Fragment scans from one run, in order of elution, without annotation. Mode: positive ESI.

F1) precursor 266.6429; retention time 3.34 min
81.0781 135
86.1034 501
98.9896 187
104.1132 999
105.1179 73
112.9964 162
118.9261 102
125.0067 295
131.0081 190
136.9367 467
148.0423 88
149.0190 165
154.9468 561
162.9526 73
172.9583 658
180.9627 166
184.0780 611
190.9656 589
198.9713 221
199.9792 92
216.9823 393
228.9790 137

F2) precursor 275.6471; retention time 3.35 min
79.0625 240
81.0761 206
86.1039 517
95.0927 203
104.1117 680
125.0042 768
131.0055 200
149.0190 138
154.9478 310
165.0007 166
165.0286 175
169.9339 144
172.9550 463
184.0759 999
190.9695 237
196.9545 155
199.9380 231
214.9408 257
216.9856 217
228.9820 135
231.9331 155
256.0149 203

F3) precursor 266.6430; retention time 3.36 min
79.0608 128
81.0754 107
86.1032 650
91.0624 124
98.9892 97
104.1132 999
112.9967 107
118.9261 215
125.0060 363
131.0056 231
136.9373 268
149.0164 104
154.9464 420
162.9498 136
172.9567 622
180.9607 177
184.0784 676
190.9668 568
198.9697 415
210.9735 114
216.9821 416
228.9789 147

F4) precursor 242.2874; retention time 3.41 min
85.1084 135
93.0757 53
105.0392 40
107.0908 53
205.1333 40
242.2883 999

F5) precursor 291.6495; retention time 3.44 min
79.0627 199
81.0765 155
86.1035 791
91.0615 319
104.1137 999
105.0498 137
112.9972 188
118.9258 220
125.0060 467
131.0081 211
136.9358 466
149.0154 182
154.9460 446
162.9517 138
172.9571 607
180.9624 269
184.0777 835
190.9667 755
198.9711 264
216.9815 481
228.9788 119
240.1012 155

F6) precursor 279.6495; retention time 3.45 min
81.0766 340
86.1032 811
95.0922 140
98.9899 124
104.1129 950
112.9962 409
118.9271 221
125.0059 245
131.0065 224
136.9359 489
149.0180 115
154.9460 573
162.9522 123
172.9566 803
180.9639 184
184.0763 999
190.9293 110
190.9669 632
198.9713 441
210.9729 125
216.9808 448
240.1022 142

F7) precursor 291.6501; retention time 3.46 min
79.0621 120
81.0770 161
86.1038 639
91.0611 242
98.9916 175
104.1133 915
112.9971 185
118.9255 174
125.0053 447
131.0061 160
136.9364 512
149.0169 102
154.9457 551
162.9529 221
172.9566 495
180.9617 253
184.0779 999
190.9669 516
198.9719 358
210.9733 105
216.9817 517
228.9819 114

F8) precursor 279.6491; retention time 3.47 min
79.0615 162
81.0774 220
86.1027 719
91.0623 149
95.0911 127
98.9909 145
104.1131 959
105.1134 126
112.9978 157
118.9266 193
125.0065 456
136.9372 457
149.0180 162
154.9479 526
172.9558 713
180.9610 225
184.0782 999
190.9677 767
198.9732 433
210.9732 178
216.9813 404
228.9796 213

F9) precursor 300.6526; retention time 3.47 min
79.0611 441
86.1037 891
91.0610 290
93.0753 142
98.9914 215
104.1140 999
105.0762 222
112.9963 178
118.9249 142
125.0056 466
136.9355 258
154.9483 185
155.0061 160
172.9597 187
184.0780 941
190.9667 289
198.9758 201
199.9398 303
214.9451 303
216.9842 181
231.9368 176
240.1033 179

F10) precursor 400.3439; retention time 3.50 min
85.0353 999
86.0389 39
144.1081 30
341.2707 42
398.2440 216
400.3441 324

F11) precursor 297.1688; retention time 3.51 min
86.1038 289
98.9902 366
102.0974 414
104.1127 999
105.0512 167
125.0046 863
136.9369 285
154.9465 174
155.0017 223
158.1953 345
159.1196 209
170.9137 167
184.0781 501
186.2305 317
190.9676 351
198.9764 202
214.9355 198
216.9844 351
223.9959 188
231.9368 230
238.0022 171
256.0075 491

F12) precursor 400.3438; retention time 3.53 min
84.0874 51
85.0355 999
86.0384 34
129.0811 23
144.1057 59
341.2670 42
398.2430 448
400.3433 217

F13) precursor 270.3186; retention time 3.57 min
85.1069 157
102.9334 31
104.1139 112
118.9302 39
133.0684 25
139.0348 26
149.0160 26
154.9473 77
156.9805 38
169.0477 25
172.9574 317
182.9597 28
190.9669 241
192.9659 51
193.9382 28
208.9699 41
210.9759 29
217.9561 25
225.7954 26
228.9790 31
248.9934 25
270.3188 999

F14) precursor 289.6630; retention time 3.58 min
83.0919 127
86.1030 411
91.0591 167
102.0985 169
104.1139 999
105.0485 142
105.0773 152
112.9977 183
118.9252 128
125.0041 400
131.0066 144
136.9360 488
149.0172 202
154.9433 550
172.9576 488
180.9617 314
184.0802 944
190.9683 564
198.9700 192
199.9424 175
216.9827 610
240.1046 206

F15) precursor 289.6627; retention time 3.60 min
79.0602 318
81.0772 89
86.1032 222
91.0626 108
98.9927 117
102.0964 148
104.1126 981
118.9263 279
125.0057 425
136.9350 416
140.9884 87
146.9999 144
149.0186 114
154.9468 544
172.9561 425
180.9603 176
184.0784 999
190.9658 643
216.9816 229
223.9949 114
228.9788 121
240.1053 101

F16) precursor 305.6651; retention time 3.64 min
79.0615 105
86.1035 797
91.0617 493
98.9935 105
104.1130 719
105.0494 159
105.0768 257
112.9947 126
118.9259 244
125.0062 410
131.0059 254
136.9366 517
154.9466 617
172.9558 999
180.9642 198
184.0782 837
190.9670 588
198.9704 332
199.9775 106
210.9713 166
216.9806 383
228.9827 146

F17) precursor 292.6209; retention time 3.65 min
81.0770 180
86.1029 258
88.0465 295
91.0603 225
104.1139 350
112.9974 113
118.9270 200
125.0054 180
136.9361 750
149.0159 106
154.9463 804
162.9474 83
172.9562 999
180.9611 119
184.0778 315
190.9668 989
192.9596 91
198.9731 106
208.9776 105
216.9820 227
228.9796 195
240.1011 97

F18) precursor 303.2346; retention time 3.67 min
79.0610 426
81.0772 283
86.1036 235
91.0611 999
93.0760 374
95.0566 168
95.0902 233
104.1127 180
105.0497 156
105.0764 525
117.0748 353
119.0922 401
129.0747 220
131.0912 325
133.1069 157
136.9365 479
154.9460 425
172.9551 422
184.0775 255
190.9648 483
228.9797 175
303.2350 188

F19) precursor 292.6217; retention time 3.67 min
79.0600 164
81.0406 111
81.0772 98
86.1022 264
88.0458 347
95.0921 94
104.1126 327
105.0516 103
118.9246 287
125.0060 171
131.0052 112
136.9363 701
154.9468 959
167.0316 119
172.9561 999
180.9606 108
184.0766 358
190.9666 747
198.9671 177
210.9727 173
216.9835 221
228.9855 247

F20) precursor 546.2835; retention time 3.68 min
79.0622 290
81.0771 163
86.1034 827
88.0464 499
91.0614 288
93.0773 180
95.0924 128
98.9907 530
104.1136 485
105.0766 184
107.0909 45
116.9997 62
117.0751 43
119.0916 144
125.0055 652
129.0601 50
131.0912 48
133.1065 89
145.1074 47
184.0779 999
185.0816 90
361.2767 99

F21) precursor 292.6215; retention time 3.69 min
79.0622 113
81.0767 149
86.1034 305
88.0470 244
91.0610 124
93.0754 84
104.1128 221
105.0536 142
113.0002 105
118.9264 207
125.0050 124
131.0102 217
136.9370 839
154.9475 728
172.9567 995
180.9587 99
184.0768 155
190.9666 999
192.9596 86
210.9724 73
216.9844 125
228.9809 135

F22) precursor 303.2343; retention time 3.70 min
79.0610 487
81.0781 275
86.1021 141
91.0615 971
92.0644 172
93.0763 148
104.1132 291
105.0518 267
105.0762 634
117.0756 242
119.0908 352
128.0684 136
129.0753 166
131.0898 367
136.9380 568
145.1051 164
154.9483 596
172.9570 818
184.0787 279
190.9649 999
210.9732 136
303.2338 173

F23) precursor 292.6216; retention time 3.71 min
79.0610 283
86.1041 128
88.0459 380
91.0609 211
93.0751 99
104.1130 263
105.0773 99
118.9244 258
125.0027 135
131.0059 200
136.9359 999
139.0410 101
154.9462 999
172.9562 918
184.0775 357
190.9671 905
198.9719 132
208.9775 104
210.9733 244
216.9829 305
228.9823 300
246.9905 104

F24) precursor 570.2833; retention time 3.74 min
79.0611 161
81.0766 146
86.1037 568
88.0461 391
91.0609 218
93.0777 166
95.0918 64
98.9902 409
104.1130 394
105.0515 71
105.0765 100
117.0750 69
119.0929 94
125.0057 541
131.0908 66
145.1063 45
184.0775 999
185.0815 71
190.9669 49
258.1155 41
385.2734 70
481.2373 60

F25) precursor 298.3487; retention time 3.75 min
79.0652 144
81.0766 389
82.0808 84
88.0465 134
95.0954 131
97.1128 97
98.0717 94
104.1140 92
105.1166 107
125.0056 124
136.9381 104
137.0730 89
139.9327 92
154.9458 536
172.9282 126
172.9570 796
184.0767 134
190.9672 999
208.9393 129
210.9682 117
228.9782 87
298.3475 248

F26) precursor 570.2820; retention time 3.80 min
79.0616 275
81.0775 168
86.1035 538
87.1054 68
88.0458 412
91.0612 298
93.0770 176
95.0914 163
98.9906 522
104.1140 305
105.0492 68
105.0755 202
107.0914 78
117.0765 74
119.0924 121
125.0050 643
129.0736 104
131.0899 81
133.1069 76
143.0156 64
184.0779 999
385.2758 141

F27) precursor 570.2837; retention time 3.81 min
79.0616 314
81.0769 245
86.1034 621
88.0461 594
91.0616 358
93.0764 239
95.0922 183
98.9901 675
104.1134 339
105.0513 129
105.0759 268
117.0740 91
119.0913 92
121.1078 83
125.0060 483
129.0756 94
131.0904 163
133.1081 101
173.0257 125
184.0773 999
185.0820 107
385.2755 100

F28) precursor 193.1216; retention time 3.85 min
79.0623 153
83.0942 248
93.0770 135
100.0297 135
105.0528 185
107.0548 243
109.9725 149
112.9993 211
115.9856 77
119.0088 103
121.1087 103
131.0069 99
134.0614 126
134.9662 140
135.0478 999
137.0587 122
166.9819 153

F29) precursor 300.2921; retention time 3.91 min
81.0770 239
88.0493 239
91.0537 123
95.0910 231
105.0625 112
117.0797 127
118.9079 123
118.9312 130
131.0053 239
136.9376 302
140.9933 119
154.9471 879
169.9210 127
172.9550 999
184.0744 160
190.9658 481
228.9832 477
239.1259 171
251.0337 149
268.0742 127
282.2783 149
298.3564 116

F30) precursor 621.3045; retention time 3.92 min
79.0619 438
81.0412 96
81.0774 341
91.0612 447
93.0776 305
95.0919 381
98.9906 959
105.0753 365
109.0349 129
119.0920 257
121.1069 122
129.0605 111
129.0743 107
131.0909 88
133.1052 148
155.0180 105
261.0415 107
283.0136 94
287.2361 91
361.2751 571
362.2847 117
619.4370 999

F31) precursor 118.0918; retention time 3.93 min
75.9454 181
76.9413 407
93.9602 156
94.9493 346
97.0028 156
112.9615 221
118.0923 999

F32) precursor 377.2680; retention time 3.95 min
81.0413 63
81.0758 112
91.0598 98
93.0772 120
94.0773 50
116.0638 59
121.0701 50
121.1067 92
129.0642 74
131.0055 59
131.0981 72
135.1228 109
145.1058 94
149.0155 72
161.0565 52
199.1589 55
218.2055 55
279.0490 55
292.2050 65
302.1869 65
337.2162 66
377.2661 999

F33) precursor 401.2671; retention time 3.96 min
86.1013 114
88.0293 51
104.1132 51
105.0469 49
125.0066 157
128.0714 66
131.0092 87
134.1341 70
135.0891 68
143.9756 49
146.9604 49
151.0234 49
161.9867 108
163.0603 55
174.1296 76
176.2077 53
184.0744 68
331.2215 61
361.2275 55
399.2457 248
399.3109 999
401.2698 590

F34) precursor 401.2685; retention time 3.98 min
82.0750 66
85.0348 85
87.0128 62
91.0590 60
98.9895 62
105.0740 118
111.0210 77
125.0062 97
146.1021 62
154.9564 79
159.0833 68
172.9616 66
174.0081 60
201.0493 62
203.9098 72
216.9844 103
221.1253 64
255.0172 60
323.8634 62
358.2262 77
399.2350 128
399.3092 999

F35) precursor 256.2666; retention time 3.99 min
80.0644 14
81.0747 41
83.0918 22
86.1049 16
87.0730 12
88.0815 99
92.9536 14
93.0694 16
95.0925 40
98.0818 16
98.9896 17
100.1171 12
102.0966 109
116.1123 91
128.1150 21
131.0078 17
155.0419 13
170.1928 14
188.9160 25
223.7874 19
247.1284 16
256.2669 999

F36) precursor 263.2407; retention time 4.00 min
79.0623 226
81.0767 999
82.0814 79
91.0569 104
92.9530 162
94.9509 104
95.0921 541
103.0603 86
105.0773 128
107.0953 76
109.1089 202
121.1055 147
125.0393 82
131.0950 73
147.1224 125
148.9882 92
149.1384 76
163.1551 70
174.9110 79
230.9342 95
245.2345 147
263.2444 513

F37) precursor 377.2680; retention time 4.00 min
81.0778 140
89.0671 247
93.0723 132
100.0722 123
105.0776 119
107.0941 242
116.0127 136
116.9920 149
142.9709 145
143.0886 276
144.0979 140
154.9486 140
208.1478 132
265.0428 136
292.2129 140
293.1961 149
294.2029 157
301.0891 123
301.2289 123
331.1890 136
375.3118 149
377.2672 999

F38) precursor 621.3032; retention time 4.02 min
77.0473 147
79.0620 403
81.0432 111
81.0785 473
91.0607 718
93.0767 539
95.0924 218
98.9903 999
105.0763 115
117.0772 195
119.0904 309
129.0610 151
131.0908 134
133.1085 213
145.1077 139
147.1217 147
155.0139 212
157.1050 165
173.0250 163
361.2740 711
362.2763 151
619.4374 262

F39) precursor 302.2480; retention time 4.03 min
79.0609 262
88.0461 133
91.0610 149
107.0946 133
119.0838 125
129.9825 121
131.9610 137
135.1213 231
136.9344 415
148.0357 157
153.9968 129
154.9484 642
172.9565 835
173.9373 145
180.9627 157
190.9666 999
210.9708 290
228.9900 125
246.9958 329
285.1348 180
300.3003 145
302.2459 540

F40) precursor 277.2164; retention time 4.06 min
79.0604 112
81.0769 999
83.0915 64
86.0671 115
93.0757 161
95.0919 530
97.0738 220
97.1070 70
98.1056 98
100.0806 91
105.0503 82
105.0772 69
105.1345 65
109.0712 93
109.1065 172
119.0892 144
133.1036 69
147.1227 98
190.9688 113
228.9771 74
245.2310 110
263.2376 136

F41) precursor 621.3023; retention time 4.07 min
79.0605 443
81.0423 128
81.0768 523
91.0616 604
93.0768 447
95.0922 380
98.9913 999
105.0511 121
105.0764 419
107.0909 165
117.0762 169
119.0907 311
129.0601 253
133.1058 290
155.0159 140
171.1208 134
184.0732 165
185.1357 171
331.2188 127
361.2777 512
362.2827 124
367.1948 313

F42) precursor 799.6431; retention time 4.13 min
84.0249 7
84.0875 7
86.1036 16
88.0449 8
125.0075 6
167.1074 8
182.0946 8
184.0782 31
185.0826 5
295.2336 6
351.2834 5
781.6330 11
782.6299 6
799.6414 999

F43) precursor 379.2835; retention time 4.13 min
84.9652 43
100.0851 35
116.0706 56
120.0908 38
128.9933 35
140.9906 60
155.9898 43
169.0159 38
173.0137 37
184.9902 38
194.0530 37
201.0386 50
247.0403 35
251.0779 41
281.2030 57
311.1891 102
329.2142 57
330.2469 40
339.1649 49
366.1471 37
377.2637 63
379.2813 999

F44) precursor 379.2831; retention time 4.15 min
79.0606 171
81.0792 139
95.0966 106
102.9699 106
110.9796 110
121.1083 106
132.9840 118
145.0103 159
149.0152 179
162.9905 110
165.0079 114
169.1055 196
173.0586 110
174.9852 143
183.9928 118
186.0123 122
186.1392 118
204.0749 167
252.2865 130
356.2830 110
358.2583 171
379.2866 999

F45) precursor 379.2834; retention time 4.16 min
82.0223 76
129.0497 97
131.0110 135
135.0009 103
145.0026 76
149.0187 100
156.0027 123
157.0148 73
165.0058 129
169.0008 82
174.9908 82
177.0329 114
186.9955 76
201.0071 73
236.9898 105
259.1124 94
334.9750 76
337.1834 114
338.1599 76
355.2541 73
377.2677 155
379.2822 999

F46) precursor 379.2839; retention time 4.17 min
91.0581 151
95.0909 117
122.9850 102
129.0561 145
130.1637 99
131.0060 99
136.9778 92
137.0347 92
144.9974 120
165.0295 99
167.0169 99
169.0165 139
171.0237 117
185.0054 114
186.1378 86
189.0084 240
190.0109 102
293.1803 105
329.2023 163
337.2036 89
377.2776 108
379.2825 999

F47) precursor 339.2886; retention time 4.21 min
81.0779 305
84.1015 120
130.9923 126
131.0097 232
131.9751 116
133.0022 116
140.9865 312
142.9854 212
143.0019 189
151.0094 173
153.0379 113
154.9707 196
155.0001 179
157.0008 139
165.0023 219
167.0029 179
171.0007 206
181.0273 116
189.0038 193
208.9443 173
263.2363 153
339.2850 999

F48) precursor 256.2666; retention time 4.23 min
79.0648 47
81.0403 50
81.0751 51
82.0789 32
83.0914 31
86.0714 53
88.0837 169
89.0728 55
95.0590 40
95.0932 173
97.1086 47
105.0505 34
114.1026 29
116.1094 69
137.0998 39
137.9543 29
145.1271 42
171.0006 37
198.1895 29
210.9294 35
252.9557 87
256.2666 999

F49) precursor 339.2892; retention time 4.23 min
75.0520 174
79.0617 174
81.0765 396
93.0795 352
95.0975 154
97.0595 154
101.0662 164
105.0520 179
116.9688 154
116.9986 179
128.9898 314
131.0939 198
133.0024 164
140.9886 232
142.9867 256
143.0099 179
165.0007 222
174.9959 217
201.0521 203
282.2531 164
282.2889 169
339.2902 999

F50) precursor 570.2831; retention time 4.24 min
79.0614 501
81.0780 299
86.1042 457
88.0467 926
91.0611 631
93.0768 472
95.0906 236
98.9902 999
104.1130 193
105.0767 434
107.0912 201
117.0772 217
119.0913 344
125.0047 221
129.0753 137
131.0911 195
145.1065 161
155.0164 127
184.0779 580
385.2763 227
389.3062 229
481.2328 156

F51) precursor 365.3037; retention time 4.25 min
75.0353 97
116.9887 83
127.9639 94
128.9937 83
137.0026 80
137.1372 75
142.9828 150
149.0388 117
167.0061 83
169.0068 72
171.0186 147
179.0241 75
196.9869 72
223.0271 72
253.0711 86
278.1288 153
319.1884 105
337.1383 75
353.2226 75
355.2220 125
363.2862 128
365.3036 999

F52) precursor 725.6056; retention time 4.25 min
81.0794 5
86.1046 7
109.1077 5
125.0062 5
153.0947 6
184.0774 37
365.3082 7
366.3190 6
685.4313 16
686.4369 7
725.6067 999

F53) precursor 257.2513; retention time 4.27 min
77.0488 336
88.0842 999
89.0686 206
93.0772 725
105.0552 236
111.0836 244
111.1232 221
116.1152 412
121.1102 160
130.1188 404
136.9754 252
149.0180 145
166.0130 183
168.0741 328
172.1723 198
186.1896 175
187.1873 168
192.1924 198
198.9678 214
200.1963 252
212.2396 175
237.1003 153

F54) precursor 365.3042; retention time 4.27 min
80.9897 81
81.0516 84
84.9686 119
107.9774 97
121.1070 81
135.0016 84
143.0034 131
146.9620 78
147.0002 75
149.0210 84
156.0331 100
156.9831 103
164.0303 91
169.0945 97
171.0184 409
173.0202 84
181.1242 84
201.0182 106
213.0128 81
243.0328 78
363.2845 169
365.3055 999

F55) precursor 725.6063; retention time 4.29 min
184.0793 7
685.4373 8
725.6058 999

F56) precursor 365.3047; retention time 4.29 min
75.0305 74
79.0595 86
84.9665 120
90.9561 77
93.0658 80
95.0903 135
97.9750 92
111.0053 94
119.0896 80
140.9913 94
145.9705 83
146.9991 97
157.0261 109
175.0105 92
208.0264 89
223.0310 74
225.0295 80
251.1561 89
295.8932 80
303.2691 89
340.2173 123
365.3010 999

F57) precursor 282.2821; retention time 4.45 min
77.0445 120
79.0621 372
81.0766 656
83.0928 999
86.0675 263
86.1028 143
88.0848 254
93.0770 201
95.0915 627
96.0952 134
97.1061 154
100.0812 254
102.0979 236
105.0514 161
107.0926 158
118.9286 152
121.1061 250
190.9628 125
193.2059 127
247.2448 125
265.2617 129
282.2823 674

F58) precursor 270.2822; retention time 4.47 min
81.0750 86
84.0867 120
95.0536 79
95.0994 127
97.1073 97
135.0047 116
144.0874 56
146.0741 90
149.1050 97
153.0102 90
172.9616 56
187.1068 109
236.1607 82
249.0318 86
252.2479 56
270.2816 999

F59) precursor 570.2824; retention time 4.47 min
79.0622 440
81.0773 278
86.1049 130
88.0467 999
91.0600 405
93.0754 293
95.0591 116
95.0946 148
98.9889 755
105.0517 133
105.0752 253
119.0922 346
125.0042 121
131.0906 238
133.1058 121
173.0279 150
184.0793 132
208.0042 136
385.2785 178
389.3091 167
481.2300 172
568.2724 107

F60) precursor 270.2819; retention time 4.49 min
81.0791 138
94.1249 78
109.1064 50
116.9881 24
135.0296 56
147.0683 78
149.0161 50
242.1460 65
270.2826 999

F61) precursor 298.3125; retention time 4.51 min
80.0643 38
93.0780 43
97.0487 67
97.1095 53
105.0784 45
107.0910 67
152.0684 62
157.0943 76
166.9878 76
190.9763 120
218.0317 50
256.2685 368
257.2444 53
257.2705 48
281.1847 60
298.3126 999

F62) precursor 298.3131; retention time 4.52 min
79.0628 63
88.0827 69
98.0728 50
124.0869 50
130.0791 46
136.9101 38
173.9259 42
190.9697 85
191.0830 67
200.2052 50
248.9450 36
249.9459 59
256.2623 254
257.2813 36
259.0056 26
261.1719 34
263.7441 65
296.2920 42
298.3120 999

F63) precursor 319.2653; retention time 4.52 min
79.0607 596
81.0771 669
91.0617 861
93.0772 999
94.0783 226
95.0519 177
95.0933 374
103.0597 246
105.0515 276
105.0757 251
107.0902 664
109.1086 443
119.0888 350
121.1067 463
130.0855 236
131.0917 330
135.1203 231
143.0908 276
163.1479 217
171.1207 280
245.2260 202
319.2646 226

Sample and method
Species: Mus musculus
Mass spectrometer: impact
Treatment: Leishmania major infection
Extract: aqueous (50% methanol)
Time: 8 weeks post-infection
Material: ear tissue, lesion site or matched center
Project: Leishmania major ear infection Apr 2017
